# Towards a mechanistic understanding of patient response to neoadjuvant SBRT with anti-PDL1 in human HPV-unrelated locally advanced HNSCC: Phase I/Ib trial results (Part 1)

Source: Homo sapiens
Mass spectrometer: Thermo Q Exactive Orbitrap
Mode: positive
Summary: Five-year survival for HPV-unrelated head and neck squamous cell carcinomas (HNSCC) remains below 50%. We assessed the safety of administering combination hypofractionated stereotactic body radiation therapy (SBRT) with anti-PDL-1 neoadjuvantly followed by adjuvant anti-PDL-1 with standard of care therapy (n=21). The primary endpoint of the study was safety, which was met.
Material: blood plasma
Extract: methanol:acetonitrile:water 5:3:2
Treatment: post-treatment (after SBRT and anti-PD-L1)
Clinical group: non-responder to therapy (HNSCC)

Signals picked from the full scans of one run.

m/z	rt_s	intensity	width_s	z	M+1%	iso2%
209.153	180	2.1e4	2	-	-	-
254.248	180	1.5e4	10	-	-	-
85.061	180	1.2e4	4	-	-	-
123.069	180	9.1e3	5	-	-	-
82.639	180	3.4e4	5	-	-	-
83.486	180	3.3e4	7	-	-	-
102.068	180	1.3e4	2	-	-	-
202.072	180	1.3e4	7	-	-	-
186.131	180	1.0e4	3	-	-	-
113.060	181	4.9e4	4	-	-	-
146.081	181	1.3e4	8	-	-	-
201.096	181	1.3e4	3	-	-	-
121.040	181	1.2e4	7	-	-	-
109.076	181	1.8e5	12	-	-	-
118.050	181	1.7e5	5	-	-	-
86.037	181	1.8e4	8	-	-	-
85.053	181	1.8e4	10	-	-	-
100.053	181	1.8e4	9	-	-	-
216.088	181	1.7e4	13	-	-	-
127.074	181	1.7e4	11	-	-	-
142.089	181	1.7e4	24	-	-	-
81.054	181	1.7e4	3	-	-	-
180.113	181	1.6e4	4	-	-	-
87.045	181	1.5e4	7	-	-	-
94.041	181	1.3e4	3	-	-	-
99.044	181	1.2e4	4	-	-	-
168.065	181	1.2e4	6	-	-	-
206.067	181	1.2e4	3	-	-	-
170.081	181	1.1e4	10	-	-	-
153.127	181	1.1e4	4	-	-	-
154.093	181	1.0e4	3	-	-	-
780.550	182	1.2e5	2	-	-	-
84.068	182	2.3e4	3	-	-	-
85.068	182	2.3e4	4	-	-	-
281.052	182	1.1e4	5	-	-	-
223.988	182	2.2e4	28	-	-	-
189.077	182	1.6e4	14	-	-	-
520.340	182	1.1e4	3	-	-	-
231.099	182	1.1e4	3	-	-	-
429.088	182	8.6e3	2	-	-	-
536.165	183	2.6e4	11	-	-	-
81.018	183	1.1e4	3	-	-	-
119.046	183	1.1e4	3	-	-	-
76.059	183	1.5e4	9	-	-	-
164.070	183	1.2e4	7	-	-	-
244.191	183	2.1e4	3	-	-	-
147.077	183	1.7e4	5	-	-	-
213.098	183	1.2e4	6	-	-	-
228.196	184	3.5e4	3	-	-	-
209.153	184	1.5e4	3	-	-	-
180.124	184	1.2e4	15	-	-	-
83.082	185	2.9e4	3	-	-	-
703.574	185	5.8e4	6	-	-	-
173.078	185	1.9e4	5	-	-	-
132.066	185	1.6e4	4	-	-	-
172.956	185	1.3e4	7	-	-	-
164.094	186	1.9e4	5	-	-	-
114.079	186	1.8e4	15	-	-	-
130.098	186	1.5e4	10	-	-	-
83.025	186	1.5e4	5	-	-	-
239.104	186	1.4e4	3	-	-	-
150.077	186	1.4e4	7	-	-	-
184.957	186	1.4e4	8	-	-	-
429.088	186	1.4e4	5	-	-	-
91.051	186	1.3e4	13	-	-	-
138.995	186	1.2e4	3	-	-	-
250.093	186	1.0e4	3	-	-	-
131.082	186	1.3e5	59	-	-	-
389.111	186	4.3e4	41	-	-	-
374.098	186	2.2e4	17	-	-	-
299.258	186	2.0e4	18	-	-	-
595.156	186	1.9e4	19	-	-	-
164.118	186	1.8e4	3	-	-	-
239.133	186	1.8e4	22	-	-	-
356.070	186	1.6e4	5	-	-	-
108.064	186	1.6e4	16	-	-	-
243.099	186	1.6e4	7	-	-	-
208.083	186	1.6e4	2	-	-	-
297.242	186	1.5e4	9	-	-	-
224.067	186	1.4e4	13	-	-	-
175.061	186	1.4e4	4	-	-	-
142.134	186	1.4e4	12	-	-	-
155.056	186	1.4e4	13	-	-	-
254.248	186	1.3e4	5	-	-	-
196.119	186	1.3e4	6	-	-	-
281.051	186	1.1e4	2	-	-	-
113.060	186	4.9e4	4	-	-	-
83.081	186	3.7e4	2	-	-	-
147.078	186	2.3e4	7	-	-	-
154.086	186	2.1e4	9	-	-	-
100.113	186	1.8e4	15	-	-	-
669.174	186	1.8e4	4	-	-	-
138.055	186	1.8e4	22	-	-	-
108.045	186	1.7e4	14	-	-	-
127.074	186	1.6e4	3	-	-	-
157.097	186	1.4e4	4	-	-	-
104.107	187	1.4e5	5	-	-	-
85.048	188	2.1e4	13	-	-	-
166.080	188	1.6e4	6	-	-	-
106.053	188	1.6e4	6	-	-	-
221.103	188	1.6e4	3	-	-	-
139.123	188	1.4e4	10	-	-	-
72.058	188	1.3e4	13	-	-	-
628.194	188	7.0e4	3	1	52	35
83.082	188	4.2e4	2	-	-	-
159.113	188	2.5e4	12	-	-	-
161.078	188	2.5e4	10	-	-	-
186.131	188	2.2e4	15	-	-	-
154.093	188	1.5e4	6	-	-	-
170.096	188	1.3e4	7	-	-	-
129.102	189	1.5e4	15	-	-	-
199.180	189	1.5e4	30	-	-	-
213.098	189	1.4e4	3	-	-	-
366.373	189	2.5e4	3	-	-	-
201.101	190	2.4e4	7	-	-	-
595.135	190	1.9e4	15	-	-	-
269.211	190	1.8e4	9	-	-	-
127.062	190	1.8e4	15	-	-	-
146.081	190	1.7e4	3	-	-	-
228.232	190	1.5e4	3	-	-	-
123.069	190	1.4e4	10	-	-	-
224.012	190	1.2e4	4	-	-	-
164.094	190	1.8e4	7	-	-	-
142.050	190	1.6e4	16	-	-	-
102.068	190	1.2e4	5	-	-	-
81.054	191	1.6e4	3	-	-	-
85.053	191	1.5e4	5	-	-	-
168.065	191	1.3e4	9	-	-	-
99.069	191	2.2e4	7	-	-	-
71.025	191	1.8e4	7	-	-	-
160.080	191	1.8e4	19	-	-	-
208.083	191	1.6e4	6	-	-	-
145.097	191	1.5e4	5	-	-	-
119.047	191	1.3e4	4	-	-	-
282.279	191	1.2e4	3	-	-	-
76.059	191	1.2e4	2	-	-	-
104.107	192	1.3e5	6	-	-	-
430.380	192	4.5e4	3	-	-	-
810.589	192	2.0e4	3	-	-	-
115.076	192	1.4e4	17	-	-	-
86.037	193	2.5e4	12	-	-	-
85.048	193	2.3e4	5	-	-	-
98.097	193	1.4e4	3	-	-	-
247.096	193	1.9e4	4	-	-	-
127.074	193	1.8e4	6	-	-	-
239.104	193	1.7e4	6	-	-	-
157.097	193	1.6e4	2	-	-	-
240.232	193	1.5e4	6	-	-	-
156.113	193	1.4e4	4	-	-	-
264.090	194	1.9e4	3	-	-	-
735.571	194	1.8e4	6	-	-	-
259.130	194	1.7e4	4	-	-	-
109.051	194	1.5e4	3	-	-	-
281.051	194	1.4e4	3	-	-	-
147.079	194	2.6e4	7	-	-	-
322.077	194	2.0e4	25	-	-	-
135.075	194	1.7e4	16	-	-	-
228.232	194	1.6e4	2	-	-	-
170.081	194	1.5e4	5	-	-	-
131.534	194	1.3e4	8	-	-	-
158.081	194	2.1e4	17	-	-	-
227.154	194	1.9e4	15	-	-	-
121.975	194	1.8e4	5	-	-	-
205.096	194	1.7e4	2	-	-	-
92.038	194	1.7e4	2	-	-	-
211.119	194	1.4e4	5	-	-	-
669.174	195	1.4e4	5	-	-	-
170.096	195	1.7e4	6	-	-	-
112.063	195	1.7e5	17	-	-	-
113.060	195	5.3e4	10	-	-	-
194.104	195	1.6e4	9	-	-	-
154.990	196	4.1e4	4	-	-	-
391.284	196	2.6e4	13	-	-	-
213.983	196	2.1e4	7	-	-	-
595.156	196	1.7e4	3	-	-	-
104.107	197	2.7e5	3	-	-	-
110.522	197	3.0e4	3	-	-	-
145.985	197	2.4e4	10	-	-	-
268.263	197	1.8e4	7	-	-	-
85.053	197	1.9e4	3	-	-	-
236.114	197	1.6e4	3	-	-	-
96.064	197	9.3e4	12	-	-	-
97.053	197	5.4e4	10	-	-	-
147.079	197	3.0e4	2	-	-	-
83.037	197	2.5e4	19	-	-	-
127.062	197	2.3e4	8	-	-	-
206.067	197	2.1e4	15	-	-	-
121.040	197	2.1e4	3	-	-	-
94.041	197	2.0e4	12	-	-	-
71.025	197	1.9e4	2	-	-	-
154.093	197	1.7e4	9	-	-	-
151.069	197	1.5e4	7	-	-	-
127.074	198	2.4e4	3	-	-	-
88.096	198	1.7e4	7	-	-	-
178.117	198	1.4e4	6	-	-	-
113.060	198	4.1e4	4	-	-	-
248.059	198	1.8e4	5	-	-	-
269.211	198	1.7e4	1	-	-	-
198.087	198	6.8e4	38	-	-	-
134.045	198	2.4e4	15	-	-	-
156.065	198	1.7e4	17	-	-	-
83.082	199	3.7e4	2	-	-	-
638.336	199	3.4e4	2	-	-	-
89.507	199	2.6e4	12	-	-	-
81.054	199	1.9e4	2	-	-	-
243.135	199	1.7e4	2	-	-	-
165.983	199	3.2e4	7	-	-	-
122.084	199	3.2e4	4	-	-	-
86.037	199	2.9e4	7	-	-	-
147.079	199	2.7e4	3	-	-	-
184.957	199	2.4e4	4	-	-	-
150.077	199	2.0e4	10	-	-	-
118.040	199	1.8e4	1	-	-	-
217.104	199	2.9e4	14	-	-	-
114.079	199	2.5e4	25	-	-	-
150.128	199	2.1e4	6	-	-	-
130.098	199	2.0e4	14	-	-	-
99.044	199	1.8e4	15	-	-	-
102.068	199	1.8e4	3	-	-	-
84.068	200	2.2e4	1	-	-	-
143.034	200	5.6e4	16	-	-	-
198.077	200	1.9e4	3	-	-	-
124.059	201	2.8e4	20	-	-	-
80.949	201	1.3e5	24	-	-	-
82.946	201	4.1e4	21	-	-	-
111.021	201	3.2e4	3	-	-	-
139.123	201	2.8e4	12	-	-	-
108.081	201	2.1e4	4	-	-	-
99.045	201	1.6e4	3	-	-	-
137.046	202	1.2e5	56	-	-	-
155.093	202	6.2e4	32	-	-	-
82.639	202	5.7e4	2	-	-	-
83.486	202	5.6e4	3	-	-	-
225.060	202	4.6e4	28	-	-	-
143.045	202	3.5e4	25	-	-	-
611.167	202	3.3e4	19	-	-	-
138.055	202	2.8e4	11	-	-	-
75.101	202	2.6e4	27	-	-	-
152.071	202	2.6e4	20	-	-	-
166.134	202	2.4e4	7	-	-	-
89.035	202	2.3e4	7	-	-	-
374.098	202	2.2e4	3	-	-	-
205.096	202	2.1e4	7	-	-	-
146.081	202	2.1e4	3	-	-	-
165.041	202	1.6e4	5	-	-	-
129.122	202	1.6e4	3	-	-	-
224.067	202	1.5e4	3	-	-	-
113.060	202	5.9e4	3	-	-	-
113.091	202	3.4e4	30	-	-	-
86.037	202	3.4e4	9	-	-	-
169.108	202	2.9e4	24	-	-	-
227.154	202	2.2e4	11	-	-	-
271.226	202	2.1e4	26	-	-	-
85.053	202	2.1e4	5	-	-	-
119.047	202	2.0e4	2	-	-	-
240.232	202	1.8e4	4	-	-	-
446.120	202	5.4e4	21	-	-	-
464.131	202	3.0e4	35	-	-	-
154.086	202	2.9e4	21	-	-	-
161.078	202	2.7e4	5	-	-	-
595.135	202	2.5e4	13	-	-	-
166.080	202	2.3e4	9	-	-	-
269.211	202	1.8e4	4	-	-	-
99.069	202	1.6e4	4	-	-	-
131.053	202	1.6e4	3	-	-	-
195.088	203	1.3e5	42	-	-	-
206.103	203	1.1e5	28	-	-	-
180.100	203	9.2e4	33	-	-	-
153.077	203	7.3e4	26	-	-	-
279.159	203	4.6e4	28	-	-	-
667.175	203	4.3e4	28	-	-	-
125.058	203	4.2e4	5	-	-	-
216.124	203	4.0e4	28	-	-	-
96.045	203	3.8e4	25	-	-	-
147.079	203	3.7e4	4	-	-	-
178.097	203	3.1e4	32	-	-	-
217.119	203	2.3e4	4	-	-	-
230.103	203	2.3e4	21	-	-	-
206.067	203	2.2e4	2	-	-	-
159.113	203	2.1e4	5	-	-	-
97.072	203	2.0e4	3	-	-	-
250.093	203	2.0e4	5	-	-	-
112.059	203	1.8e4	2	-	-	-
139.070	203	8.2e4	33	-	-	-
83.040	203	4.4e4	9	-	-	-
149.090	203	4.3e4	28	-	-	-
164.094	203	3.1e4	20	-	-	-
201.101	203	3.0e4	29	-	-	-
170.096	203	2.3e4	5	-	-	-
164.105	203	1.6e4	2	-	-	-
145.049	203	2.7e4	4	-	-	-
81.053	203	2.6e4	2	-	-	-
177.109	203	1.9e4	6	-	-	-
178.990	203	1.6e4	2	-	-	-
165.090	204	7.6e4	35	-	-	-
121.059	204	5.8e4	28	-	-	-
297.242	204	2.0e4	2	-	-	-
128.058	204	8.9e4	6	-	-	-
140.058	204	4.9e4	15	-	-	-
189.101	204	3.2e4	29	-	-	-
788.607	204	4.2e4	6	-	-	-
122.097	204	2.8e4	19	-	-	-
223.988	204	2.0e4	6	-	-	-
746.567	205	2.7e4	3	-	-	-
138.102	205	1.9e5	17	1	9	-
155.129	205	9.1e4	29	-	-	-
133.051	205	8.7e4	33	-	-	-
322.077	205	4.3e4	6	-	-	-
241.074	205	2.5e4	2	-	-	-
281.247	205	2.4e4	14	-	-	-
100.113	205	2.3e4	14	-	-	-
99.044	205	2.0e4	4	-	-	-
85.062	205	1.6e4	6	-	-	-
135.067	206	2.7e5	32	-	-	-
147.066	206	2.0e5	32	-	-	-
445.120	206	1.3e5	33	-	-	-
297.082	206	1.1e5	47	-	-	-
204.088	206	9.6e4	32	-	-	-
151.061	206	8.7e4	37	-	-	-
268.104	206	8.6e4	56	-	-	-
181.108	206	8.2e4	37	-	-	-
355.069	206	7.2e4	11	-	-	-
593.157	206	7.0e4	32	-	-	-
114.092	206	6.2e4	36	-	-	-
139.087	206	6.0e4	33	-	-	-
111.075	206	5.8e4	25	-	-	-
310.310	206	5.4e4	3	-	-	-
114.055	206	5.1e4	39	-	-	-
168.040	206	4.5e4	39	-	-	-
185.941	206	4.3e4	24	-	-	-
178.072	206	4.0e4	6	-	-	-
189.077	206	3.7e4	3	-	-	-
216.088	206	3.7e4	21	-	-	-
164.118	206	3.7e4	9	-	-	-
521.136	206	3.3e4	15	-	-	-
201.096	206	2.9e4	29	-	-	-
239.104	206	2.6e4	21	-	-	-
184.957	206	2.0e4	7	-	-	-
281.051	206	1.8e4	3	-	-	-
182.985	206	2.7e5	1	-	-	-
218.103	206	2.6e5	40	-	-	-
174.090	206	1.6e5	32	-	-	-
164.082	206	1.3e5	35	-	-	-
141.079	206	1.1e5	88	-	-	-
146.071	206	9.6e4	28	-	-	-
119.061	206	7.9e4	26	-	-	-
137.071	206	7.8e4	30	-	-	-
125.084	206	6.1e4	8	-	-	-
113.060	206	5.4e4	2	-	-	-
162.077	206	4.8e4	23	-	-	-
97.053	206	4.5e4	8	-	-	-
148.074	206	3.7e4	20	-	-	-
150.085	206	3.5e4	24	-	-	-
203.092	206	3.5e4	20	-	-	-
133.076	206	3.4e4	28	-	-	-
85.068	206	3.3e4	27	-	-	-
175.061	206	2.8e4	31	-	-	-
137.095	206	2.7e4	19	-	-	-
212.093	206	2.3e4	2	-	-	-
157.097	206	2.1e4	14	-	-	-
87.045	206	2.0e4	23	-	-	-
253.216	206	1.8e4	5	-	-	-
167.101	206	4.7e4	23	-	-	-
164.093	206	3.3e4	14	-	-	-
807.570	206	3.0e4	11	-	-	-
129.102	206	2.8e4	14	-	-	-
131.533	206	2.6e4	4	-	-	-
391.284	206	2.6e4	12	-	-	-
148.050	206	2.2e4	21	-	-	-
259.130	206	2.1e4	13	-	-	-
129.122	206	2.0e4	4	-	-	-
205.017	206	1.7e4	7	-	-	-
166.134	207	2.2e4	6	-	-	-
153.113	207	2.0e5	30	1	11	-
113.108	207	1.5e5	7	-	-	-
139.123	207	3.3e4	9	-	-	-
98.097	207	2.1e4	5	-	-	-
128.118	207	2.4e5	34	-	-	-
142.134	207	2.9e4	16	-	-	-
299.079	207	1.9e4	5	-	-	-
113.060	208	5.4e4	4	-	-	-
165.031	208	4.2e4	17	-	-	-
86.084	208	3.4e4	30	-	-	-
115.076	208	2.8e4	4	-	-	-
221.139	208	1.9e4	7	-	-	-
297.242	208	1.9e4	3	-	-	-
110.020	208	2.2e5	33	-	-	-
92.035	208	1.2e5	8	-	-	-
84.032	208	1.1e5	15	-	-	-
117.030	208	8.0e4	8	-	-	-
83.081	208	4.1e4	19	-	-	-
101.048	208	3.3e4	9	-	-	-
92.037	208	2.2e4	5	-	-	-
240.232	208	2.1e4	4	-	-	-
159.113	208	2.0e4	4	-	-	-
228.232	208	1.5e4	3	-	-	-
114.103	209	6.2e4	15	-	-	-
144.065	209	4.5e4	41	-	-	-
231.135	209	3.7e4	29	-	-	-
158.154	209	2.9e4	11	-	-	-
